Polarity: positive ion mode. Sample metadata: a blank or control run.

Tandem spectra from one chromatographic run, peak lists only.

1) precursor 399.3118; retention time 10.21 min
mz,intensity
123.0415,3
156.9855,4
162.9934,4
166.9554,2
169.1193,3
203.0373,2
233.9066,4
235.0223,2
247.9288,5
252.8765,2
265.1536,3
269.1367,2
309.1217,2
337.1080,2
354.1746,2
355.1664,2
357.9988,3
367.0029,2
367.9959,8
375.9576,2
378.0015,9
379.3104,2
386.9882,3
387.9980,4
397.1845,3
397.2991,4
397.3278,4
399.3095,100

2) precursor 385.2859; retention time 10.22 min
mz,intensity
135.9739,28
179.0008,37
198.9727,42
203.0453,48
207.9922,31
223.0815,25
255.1109,50
272.9780,36
304.3071,39
317.1808,44
328.1931,50
363.0199,41
383.2790,50
383.3124,100

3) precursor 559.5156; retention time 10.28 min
mz,intensity
135.0091,2
210.0815,2
225.0753,2
232.0666,2
239.0920,2
253.1043,2
255.0569,2
257.0513,2
281.3002,7
282.2743,6
282.3061,4
301.1167,2
335.1960,2
366.9588,2
383.8823,2
390.1246,2
393.2022,3
393.7860,2
443.3528,2
470.0591,2
516.0704,2
517.1940,2
531.5922,2
556.3499,2
557.1653,2
557.3016,2
557.5464,2
559.5198,100

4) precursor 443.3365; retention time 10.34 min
mz,intensity
113.0680,6
121.0608,5
129.0536,6
137.0666,6
138.0650,4
165.0317,6
202.9896,4
203.0584,8
216.9899,5
251.0913,7
260.9475,5
376.0152,4
380.8294,6
385.1767,5
441.1923,5
441.2502,8
441.3173,14
443.3350,100

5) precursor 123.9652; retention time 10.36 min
mz,intensity
83.0611,65
96.0438,26
123.9628,100

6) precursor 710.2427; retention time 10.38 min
mz,intensity
139.0693,17
195.0641,16
307.0730,21
307.7097,24
341.1923,18
341.2158,23
377.2326,16
435.9550,32
467.2999,16
473.1578,16
473.3167,17
494.3041,24
496.8297,20
509.5985,19
557.3592,21
567.2883,20
584.0809,16
610.0791,26
611.4161,16
641.3884,18
652.7664,16
672.8044,16
680.9692,16
694.9583,21
698.3301,24
706.4574,36
707.4951,22
710.2375,100

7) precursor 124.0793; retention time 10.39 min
mz,intensity
83.0589,100
116.9573,18

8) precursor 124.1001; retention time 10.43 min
mz,intensity
83.0604,100

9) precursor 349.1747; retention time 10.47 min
mz,intensity
82.9456,34
89.0571,26
96.9244,34
181.0062,31
187.0407,29
220.0950,28
293.0418,38
297.1862,28
330.1620,28
332.1675,32
335.1527,45
347.1431,35
347.1830,100
347.2975,29

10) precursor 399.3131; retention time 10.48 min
mz,intensity
123.0395,4
133.9721,3
148.9660,5
149.9873,2
157.0103,2
165.9480,3
190.8969,2
230.0043,3
247.9326,3
252.9704,4
255.0535,3
262.9804,3
265.1379,3
271.0973,3
282.2771,3
308.9040,2
330.0840,3
330.1308,3
331.1926,3
335.2182,3
356.1427,3
357.9932,4
376.8839,3
378.0016,3
379.0042,4
397.1843,3
397.2975,10
399.3093,100

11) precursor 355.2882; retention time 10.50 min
mz,intensity
106.0326,9
131.0667,5
135.0037,13
159.0805,5
163.1405,9
180.0791,6
181.0455,5
189.0036,5
200.0905,5
215.0684,5
265.1372,7
287.1490,7
294.1696,6
307.1432,7
334.8683,5
348.9706,8
351.9055,5
353.2661,5
353.3463,9
355.2845,100

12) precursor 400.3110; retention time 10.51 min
mz,intensity
117.9604,19
130.9928,15
131.9768,9
193.1204,8
229.9497,15
239.1338,10
267.1177,8
268.1236,10
317.9481,8
326.9844,10
327.1277,10
342.1312,9
351.9891,11
353.6742,8
354.0624,8
378.0010,31
379.0040,20
379.0429,11
380.2514,10
393.9715,9
395.9401,8
398.2926,12
400.3082,100
